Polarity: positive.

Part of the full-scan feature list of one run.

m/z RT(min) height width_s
502.418 15.79 9.4e1 10
513.502 15.79 7.7e1 10
703.519 15.79 6.8e1 6
678.654 15.79 6.5e1 4
461.368 15.79 6.5e1 11
611.500 15.79 5.7e1 4
149.025 15.79 4.9e1 4
409.920 15.79 4.8e1 4
745.562 15.79 3.3e1 6
432.341 15.79 3.1e1 8
748.507 15.79 2.9e1 5
529.414 15.80 1.3e2 33
648.612 15.80 1.2e2 10
493.433 15.80 1.1e2 15
435.352 15.80 9.3e1 11
623.603 15.80 8.6e1 13
658.600 15.80 8.5e1 20
391.275 15.80 8.1e1 8
411.344 15.80 6.6e1 7
625.507 15.80 5.4e1 5
651.639 15.80 5.3e1 7
384.333 15.80 4.5e1 4
494.801 15.80 4.4e1 8
471.460 15.80 4.3e1 16
431.324 15.80 3.4e1 7
395.332 15.80 2.9e1 4
457.437 15.80 2.9e1 4
596.582 15.81 1.2e2 19
464.405 15.81 1.1e2 26
473.357 15.81 8.8e1 16
426.388 15.81 6.7e1 9
556.560 15.81 6.6e1 6
575.395 15.81 5.0e1 5
716.650 15.81 3.9e1 3
354.179 15.81 3.7e1 6
920.672 15.81 3.5e1 5
636.605 15.81 1.3e2 12
516.431 15.81 1.2e2 17
396.326 15.81 1.1e2 48
465.394 15.81 1.1e2 6
436.365 15.81 9.5e1 4
491.413 15.81 9.3e1 11
668.579 15.81 7.6e1 7
633.590 15.81 7.3e1 6
422.358 15.81 7.1e1 3
313.228 15.81 5.4e1 5
597.600 15.81 5.2e1 6
611.608 15.81 5.0e1 4
142.990 15.81 4.1e1 23
375.262 15.81 3.8e1 6
656.555 15.82 1.1e2 8
483.449 15.82 1.1e2 12
601.512 15.82 9.9e1 4
481.438 15.82 9.9e1 4
613.497 15.82 8.2e1 11
475.383 15.82 7.4e1 6
409.342 15.82 6.2e1 7
427.368 15.82 6.1e1 4
704.659 15.82 4.8e1 8
599.509 15.83 9.6e1 5
616.436 15.83 8.7e1 6
674.628 15.83 8.6e1 4
585.477 15.83 8.3e1 5
503.417 15.83 7.9e1 8
380.318 15.83 7.1e1 9
704.500 15.83 5.0e1 6
472.466 15.83 4.3e1 4
458.348 15.83 4.1e1 3
527.409 15.84 8.6e1 23
690.656 15.84 7.7e1 8
419.319 15.84 5.8e1 13
420.336 15.84 4.3e1 6
703.669 15.84 3.4e1 4
453.763 15.84 3.1e1 4
646.596 15.85 1.3e2 30
505.429 15.85 9.2e1 6
410.915 15.85 9.1e1 10
635.602 15.85 8.9e1 9
746.545 15.85 8.2e1 6
425.355 15.85 8.1e1 4
596.494 15.85 7.9e1 7
686.623 15.85 7.7e1 6
582.466 15.85 7.1e1 5
433.338 15.85 6.5e1 15
659.493 15.85 6.2e1 4
146.981 15.85 5.9e1 19
377.295 15.85 5.4e1 7
790.557 15.85 4.8e1 11
406.919 15.86 1.2e2 9
556.437 15.86 1.2e2 4
656.549 15.86 1.2e2 6
619.573 15.86 8.2e1 5
557.437 15.86 8.0e1 4
631.570 15.86 7.7e1 3
514.424 15.86 7.6e1 4
365.280 15.86 5.4e1 6
282.272 15.86 4.9e1 6
351.265 15.86 3.9e1 4
575.510 15.86 1.3e2 10
468.439 15.86 1.3e2 3
